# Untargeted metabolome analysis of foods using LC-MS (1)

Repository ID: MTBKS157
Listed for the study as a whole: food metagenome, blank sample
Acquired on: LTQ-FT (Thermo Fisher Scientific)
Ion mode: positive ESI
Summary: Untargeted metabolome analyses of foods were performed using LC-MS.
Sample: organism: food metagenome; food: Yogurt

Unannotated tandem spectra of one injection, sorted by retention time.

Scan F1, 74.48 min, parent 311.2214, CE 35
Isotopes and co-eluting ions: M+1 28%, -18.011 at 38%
141.112 3 / 168.896 3 / 197.254 3 / 225.078 4
236.926 9 / 253.134 4 / 255.313 19 / 257.296 2
275.278 12 / 293.257 100

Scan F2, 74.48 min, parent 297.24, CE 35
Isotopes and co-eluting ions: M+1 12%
197.023 3 / 219.248 3 / 225.186 2 / 237.130 3
239.215 11 / 251.267 5 / 253.273 2 / 261.248 6
279.255 100

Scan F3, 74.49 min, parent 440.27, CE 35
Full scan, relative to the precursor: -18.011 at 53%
137.078 12 / 159.034 30 / 197.020 12 / 208.960 14
225.102 16 / 277.279 16 / 285.188 12 / 353.279 34
355.969 13 / 381.957 15 / 390.949 45 / 394.236 20
395.006 11 / 404.135 42 / 408.154 12 / 409.388 22
421.962 100 / 422.863 14

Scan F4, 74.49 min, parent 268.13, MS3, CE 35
212.126 100 / 252.278 5

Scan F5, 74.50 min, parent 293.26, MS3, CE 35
108.918 3 / 123.039 4 / 125.112 2 / 183.069 3
193.317 5 / 196.979 4 / 207.221 3 / 215.262 3
217.219 3 / 221.174 3 / 223.147 4 / 229.010 3
233.026 5 / 235.098 7 / 237.082 100 / 251.297 2
265.235 5 / 275.265 54

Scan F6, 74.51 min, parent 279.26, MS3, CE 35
80.891 12 / 91.124 9 / 109.137 9 / 121.064 15
147.115 11 / 149.158 12 / 160.811 9 / 169.198 10
173.250 20 / 177.134 24 / 202.894 39 / 208.956 10
219.243 13 / 221.016 49 / 233.186 13 / 235.122 9
243.083 51 / 261.199 100

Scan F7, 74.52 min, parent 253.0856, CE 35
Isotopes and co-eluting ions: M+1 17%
129.059 13 / 141.005 5 / 150.949 100 / 151.919 7
153.132 3 / 153.810 6 / 156.058 3 / 167.042 9
183.160 4 / 185.088 5 / 189.201 6 / 207.247 4
217.156 5 / 225.238 31 / 226.152 4 / 235.291 27
238.117 27

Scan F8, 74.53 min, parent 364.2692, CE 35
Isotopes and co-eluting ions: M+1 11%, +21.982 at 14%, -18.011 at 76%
122.959 18 / 125.049 8 / 137.010 9 / 140.916 8
147.074 7 / 179.186 7 / 186.873 8 / 203.060 25
223.169 8 / 231.162 6 / 232.159 6 / 273.717 9
277.270 29 / 305.166 100 / 322.125 8 / 323.259 9
346.150 69 / 347.233 94

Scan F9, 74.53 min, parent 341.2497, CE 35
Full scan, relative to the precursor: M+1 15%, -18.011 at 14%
247.209 4 / 299.356 2 / 305.347 4 / 323.262 100

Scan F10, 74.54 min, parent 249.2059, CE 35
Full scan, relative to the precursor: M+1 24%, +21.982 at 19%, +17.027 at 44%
116.896 8 / 159.045 2 / 172.990 100 / 174.837 6
190.990 2 / 207.930 3 / 221.080 3 / 230.987 19

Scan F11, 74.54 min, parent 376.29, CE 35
157.094 18 / 203.066 11 / 208.940 11 / 249.263 11
265.259 8 / 267.306 7 / 287.150 9 / 291.117 35
316.354 14 / 317.170 8 / 327.100 41 / 333.388 15
334.043 8 / 335.381 9 / 341.146 100 / 344.926 10
358.097 49 / 359.110 89

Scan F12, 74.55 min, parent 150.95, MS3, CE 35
54.833 50 / 108.942 15 / 122.917 100

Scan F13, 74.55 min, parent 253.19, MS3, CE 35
152.053 76 / 197.169 100

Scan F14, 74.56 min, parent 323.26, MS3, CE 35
107.088 6 / 120.989 10 / 123.095 9 / 148.980 11
169.134 29 / 171.008 7 / 173.058 7 / 183.063 17
197.100 22 / 211.155 6 / 245.196 12 / 247.117 17
261.335 6 / 267.050 5 / 281.190 8 / 287.198 13
295.264 6 / 305.350 100

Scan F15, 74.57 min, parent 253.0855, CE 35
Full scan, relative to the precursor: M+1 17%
119.042 3 / 123.159 3 / 129.052 15 / 149.016 2
150.923 100 / 151.978 8 / 167.139 8 / 182.156 5
185.162 5 / 193.155 2 / 194.135 6 / 196.960 9
211.030 6 / 217.220 3 / 225.192 17 / 225.925 4
235.180 24 / 238.197 16

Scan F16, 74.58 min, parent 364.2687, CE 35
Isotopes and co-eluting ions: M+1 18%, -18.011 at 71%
108.976 18 / 139.050 15 / 141.154 11 / 146.921 33
161.208 12 / 162.967 18 / 187.124 20 / 221.093 7
236.162 19 / 263.256 20 / 301.687 29 / 305.105 72
316.091 18 / 320.352 19 / 326.396 7 / 345.915 41
347.148 100 / 355.269 15

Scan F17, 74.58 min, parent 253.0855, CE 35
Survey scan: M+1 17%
111.013 8 / 129.026 12 / 130.093 9 / 151.052 100
151.982 22 / 169.056 10 / 182.909 7 / 185.167 9
194.228 7 / 198.197 15 / 212.766 7 / 225.208 30
226.118 15 / 235.157 9 / 236.092 15 / 237.032 11
238.223 53 / 239.139 19

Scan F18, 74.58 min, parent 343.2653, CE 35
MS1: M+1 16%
307.208 2 / 325.267 100

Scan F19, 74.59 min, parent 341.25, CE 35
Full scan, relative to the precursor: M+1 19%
211.101 2 / 225.274 2 / 247.289 6 / 295.117 3
305.290 5 / 323.269 100 / 331.834 2

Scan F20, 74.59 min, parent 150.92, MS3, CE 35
54.742 100

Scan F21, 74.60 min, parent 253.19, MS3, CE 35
151.169 100

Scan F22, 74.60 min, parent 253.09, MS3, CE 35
128.848 25 / 151.037 100 / 165.061 7 / 181.993 11
185.315 14 / 197.130 22 / 207.208 18 / 208.177 4
225.185 5 / 238.119 36

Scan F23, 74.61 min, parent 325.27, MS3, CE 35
123.221 7 / 131.022 7 / 142.947 4 / 145.031 5
151.222 4 / 167.071 4 / 169.051 6 / 176.995 5
183.080 6 / 207.045 4 / 208.909 8 / 211.104 6
225.053 16 / 229.072 6 / 247.173 38 / 279.252 7
289.350 7 / 307.327 100

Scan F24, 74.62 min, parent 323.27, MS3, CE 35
107.144 8 / 108.903 7 / 147.001 7 / 148.908 12
161.026 10 / 169.058 8 / 182.999 42 / 197.362 23
205.296 9 / 207.288 14 / 241.249 8 / 245.241 24
247.283 51 / 267.346 14 / 281.135 13 / 287.273 20
295.158 25 / 305.328 100

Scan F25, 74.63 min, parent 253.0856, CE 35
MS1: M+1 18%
104.936 2 / 128.882 8 / 140.905 7 / 151.000 100
151.839 7 / 167.118 7 / 177.023 5 / 178.998 5
183.180 9 / 196.966 8 / 211.010 3 / 217.140 5
223.243 5 / 224.995 8 / 226.026 2 / 235.134 43
238.173 19 / 244.237 4

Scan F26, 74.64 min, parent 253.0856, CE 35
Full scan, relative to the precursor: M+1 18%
129.013 12 / 151.054 100 / 152.040 26 / 167.050 9
193.896 6 / 209.195 6 / 212.929 4 / 225.013 14
226.081 3 / 235.151 5 / 236.246 19 / 238.218 18

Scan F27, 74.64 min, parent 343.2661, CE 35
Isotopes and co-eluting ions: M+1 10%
307.307 3 / 325.249 100

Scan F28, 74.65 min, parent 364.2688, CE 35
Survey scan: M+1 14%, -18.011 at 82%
123.080 5 / 133.094 13 / 141.122 5 / 144.907 7
148.844 10 / 197.109 8 / 223.208 7 / 224.103 6
237.054 5 / 251.239 5 / 270.235 7 / 277.110 17
305.125 68 / 310.712 8 / 318.993 6 / 335.874 5
346.155 100 / 347.212 73

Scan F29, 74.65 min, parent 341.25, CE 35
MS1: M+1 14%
135.092 2 / 151.038 2 / 156.968 3 / 211.250 2
305.302 4 / 323.346 100

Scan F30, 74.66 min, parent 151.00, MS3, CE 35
89.546 56 / 123.219 100

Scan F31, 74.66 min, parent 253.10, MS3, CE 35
80.401 37 / 128.853 22 / 150.898 100 / 152.054 37
170.314 30 / 237.937 7

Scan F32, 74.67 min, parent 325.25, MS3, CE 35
111.134 4 / 129.031 5 / 134.971 5 / 140.824 5
142.969 4 / 155.144 4 / 169.065 7 / 195.011 9
196.973 9 / 209.270 7 / 211.246 5 / 219.274 7
225.190 12 / 247.265 34 / 265.229 5 / 283.233 4
289.297 3 / 307.242 100

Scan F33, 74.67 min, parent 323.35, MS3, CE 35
121.023 16 / 141.038 12 / 143.146 9 / 149.087 17
165.073 6 / 169.038 17 / 171.093 10 / 175.000 7
183.183 24 / 197.215 16 / 199.246 6 / 245.359 23
247.331 29 / 281.405 11 / 287.254 20 / 295.299 13
305.213 100 / 307.086 5

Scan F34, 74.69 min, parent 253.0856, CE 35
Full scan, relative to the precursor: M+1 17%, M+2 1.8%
129.094 4 / 150.965 100 / 151.981 33 / 158.887 3
183.121 7 / 189.182 6 / 193.997 5 / 197.244 5
225.235 13 / 226.081 8 / 235.291 13 / 236.174 7
238.159 18 / 239.208 5

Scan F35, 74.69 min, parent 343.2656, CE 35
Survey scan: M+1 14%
307.219 3 / 325.262 100

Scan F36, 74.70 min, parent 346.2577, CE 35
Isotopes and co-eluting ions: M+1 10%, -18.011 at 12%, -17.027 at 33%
154.814 11 / 181.070 12 / 196.901 20 / 199.149 16
223.092 14 / 235.077 20 / 241.259 23 / 253.208 15
275.127 43 / 280.163 11 / 280.929 30 / 293.283 73
296.887 23 / 310.220 49 / 311.111 40 / 315.190 19
328.239 100 / 329.042 22

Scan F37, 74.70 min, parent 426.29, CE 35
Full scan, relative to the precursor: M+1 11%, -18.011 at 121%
162.912 10 / 185.206 16 / 203.137 11 / 240.224 12
245.178 10 / 262.181 11 / 264.939 9 / 285.774 21
326.839 12 / 366.164 19 / 368.316 9 / 369.261 12
378.682 12 / 391.247 30 / 395.456 9 / 407.353 15
408.305 100 / 409.334 27

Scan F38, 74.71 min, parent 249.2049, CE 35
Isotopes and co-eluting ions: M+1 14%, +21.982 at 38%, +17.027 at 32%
116.852 10 / 173.004 100 / 175.156 4 / 189.221 3
190.961 3 / 192.996 3 / 202.913 2 / 231.145 13

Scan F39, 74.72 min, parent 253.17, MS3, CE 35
104.878 11 / 123.086 12 / 128.745 10 / 150.960 100
166.226 17 / 170.172 8 / 185.343 7 / 238.231 43

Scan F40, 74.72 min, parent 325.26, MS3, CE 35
150.990 4 / 155.147 4 / 156.795 4 / 168.984 13
177.027 4 / 185.010 5 / 197.038 6 / 199.046 9
201.134 3 / 213.116 3 / 225.113 8 / 243.394 4
247.218 34 / 257.347 4 / 273.731 4 / 283.493 3
289.363 8 / 307.269 100

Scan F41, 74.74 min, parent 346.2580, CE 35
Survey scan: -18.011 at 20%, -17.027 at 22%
143.156 5 / 151.093 6 / 153.154 8 / 164.979 4
183.107 7 / 199.254 12 / 211.269 7 / 237.265 9
241.252 16 / 253.116 11 / 274.813 9 / 293.211 100
297.045 5 / 305.057 9 / 310.744 55 / 314.995 7
328.171 36 / 328.930 16

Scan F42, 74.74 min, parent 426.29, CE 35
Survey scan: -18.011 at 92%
221.181 7 / 249.276 8 / 267.127 17 / 281.147 14
285.784 29 / 326.164 8 / 338.314 12 / 343.296 11
351.319 9 / 378.024 8 / 380.313 31 / 385.142 17
390.364 20 / 395.404 14 / 397.471 12 / 407.662 53
408.352 100 / 416.786 13

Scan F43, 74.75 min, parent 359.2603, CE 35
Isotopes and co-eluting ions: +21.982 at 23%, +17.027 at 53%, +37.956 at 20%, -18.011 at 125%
121.844 2 / 251.246 21 / 265.176 9 / 312.212 2
323.150 3 / 341.204 100 / 342.168 4

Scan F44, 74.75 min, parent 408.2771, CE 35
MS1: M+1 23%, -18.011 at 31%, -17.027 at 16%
161.110 14 / 185.040 18 / 231.178 12 / 243.291 15
265.168 12 / 283.270 35 / 288.822 21 / 320.104 14
335.247 19 / 337.376 12 / 353.134 18 / 354.902 43
361.039 17 / 367.427 19 / 390.268 100 / 391.253 69
399.069 50 / 400.975 16

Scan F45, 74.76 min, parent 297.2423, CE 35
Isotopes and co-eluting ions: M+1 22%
139.059 2 / 183.112 3 / 193.224 2 / 197.179 5
203.254 3 / 211.188 2 / 239.268 6 / 251.266 5
261.257 9 / 279.255 100

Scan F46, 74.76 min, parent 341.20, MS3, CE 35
136.779 5 / 151.123 3 / 156.968 12 / 159.017 8
163.259 6 / 169.294 7 / 175.447 6 / 203.329 10
233.244 70 / 241.324 3 / 247.307 4 / 251.448 3
269.186 8 / 285.044 4 / 299.922 13 / 305.467 15
311.221 5 / 323.401 100

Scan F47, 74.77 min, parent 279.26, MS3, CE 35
80.864 21 / 94.844 16 / 136.894 33 / 145.044 21
165.118 22 / 169.144 28 / 173.106 15 / 177.331 18
182.930 42 / 184.978 13 / 203.102 32 / 217.169 19
221.209 83 / 233.441 17 / 237.122 25 / 243.235 43
251.233 14 / 261.238 100

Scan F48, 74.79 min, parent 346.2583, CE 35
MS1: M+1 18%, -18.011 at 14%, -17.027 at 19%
137.023 7 / 185.145 7 / 197.108 10 / 209.135 12
211.109 10 / 223.200 17 / 235.210 7 / 241.191 40
249.215 13 / 293.219 55 / 297.284 8 / 311.128 19
315.157 24 / 325.212 7 / 327.261 18 / 328.206 100
329.128 57 / 336.785 9

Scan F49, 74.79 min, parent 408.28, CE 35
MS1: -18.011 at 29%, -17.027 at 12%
197.178 9 / 240.932 10 / 245.073 6 / 257.137 9
283.012 12 / 323.278 10 / 337.323 7 / 345.425 6
348.712 9 / 355.278 20 / 359.327 10 / 361.060 6
372.760 16 / 389.307 17 / 390.417 100 / 391.296 20
398.943 9 / 399.694 6

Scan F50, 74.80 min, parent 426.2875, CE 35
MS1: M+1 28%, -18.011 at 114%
133.175 10 / 154.864 5 / 169.124 5 / 215.164 5
227.003 10 / 294.301 4 / 323.100 11 / 337.201 6
349.389 4 / 381.097 18 / 391.006 5 / 395.199 8
407.393 21 / 408.217 100 / 409.197 29 / 409.985 6
411.441 13 / 418.100 19

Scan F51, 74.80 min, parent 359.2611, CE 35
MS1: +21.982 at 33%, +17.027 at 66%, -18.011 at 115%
135.179 5 / 203.243 2 / 247.299 2 / 251.234 20
313.064 3 / 323.342 8 / 328.059 4 / 341.287 100
342.273 3 / 350.039 3

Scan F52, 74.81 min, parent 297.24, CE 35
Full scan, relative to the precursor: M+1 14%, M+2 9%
183.103 3 / 185.211 3 / 197.241 4 / 221.081 4
255.259 4 / 256.123 3 / 261.127 6 / 279.185 100

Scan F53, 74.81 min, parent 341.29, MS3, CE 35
137.393 12 / 159.228 4 / 161.002 3 / 173.092 4
177.357 3 / 184.886 4 / 201.065 9 / 215.220 3
239.169 6 / 243.093 2 / 247.313 4 / 251.349 53
271.509 3 / 280.039 2 / 284.972 6 / 295.283 3
305.380 2 / 323.280 100

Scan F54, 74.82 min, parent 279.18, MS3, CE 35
111.082 7 / 122.957 13 / 133.223 11 / 161.250 8
167.201 13 / 168.980 12 / 172.890 5 / 182.730 6
187.186 9 / 203.307 10 / 209.428 12 / 221.124 19
233.171 10 / 235.465 18 / 236.994 11 / 243.067 53
251.195 7 / 261.281 100

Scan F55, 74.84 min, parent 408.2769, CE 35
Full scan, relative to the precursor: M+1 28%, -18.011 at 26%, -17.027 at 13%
161.046 11 / 167.146 9 / 183.000 15 / 185.044 23
197.101 14 / 236.228 12 / 241.205 13 / 247.223 16
253.047 11 / 272.957 13 / 279.246 10 / 323.372 13
337.289 14 / 355.166 16 / 389.931 32 / 390.752 100
391.431 43 / 399.015 9

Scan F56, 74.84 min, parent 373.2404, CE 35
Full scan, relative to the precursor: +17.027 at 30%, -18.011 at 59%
189.040 8 / 197.069 3 / 201.090 4 / 230.964 6
243.125 4 / 253.215 5 / 271.207 4 / 279.288 11
281.294 5 / 309.064 4 / 313.369 8 / 327.144 3
331.326 4 / 337.179 6 / 339.348 6 / 355.185 100
356.164 3 / 363.662 4

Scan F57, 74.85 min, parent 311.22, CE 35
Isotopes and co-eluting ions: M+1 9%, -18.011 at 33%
209.184 2 / 211.063 4 / 247.279 2 / 251.188 3
253.167 3 / 255.231 5 / 265.229 4 / 275.241 10
293.224 100

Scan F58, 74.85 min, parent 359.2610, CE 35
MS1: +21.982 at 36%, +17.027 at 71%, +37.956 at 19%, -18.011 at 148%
133.009 2 / 210.945 3 / 235.194 3 / 251.260 22
257.720 3 / 263.090 2 / 265.209 11 / 310.171 3
312.715 2 / 323.350 9 / 328.240 7 / 341.260 100

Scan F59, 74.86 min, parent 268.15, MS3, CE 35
184.167 2 / 212.053 100 / 252.173 6

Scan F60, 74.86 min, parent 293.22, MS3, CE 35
123.160 5 / 153.217 6 / 155.029 5 / 173.191 7
193.163 8 / 195.027 5 / 197.187 7 / 209.056 8
211.189 6 / 215.232 6 / 217.041 13 / 221.422 5
232.936 10 / 235.126 5 / 237.068 40 / 239.337 21
251.330 10 / 275.287 100
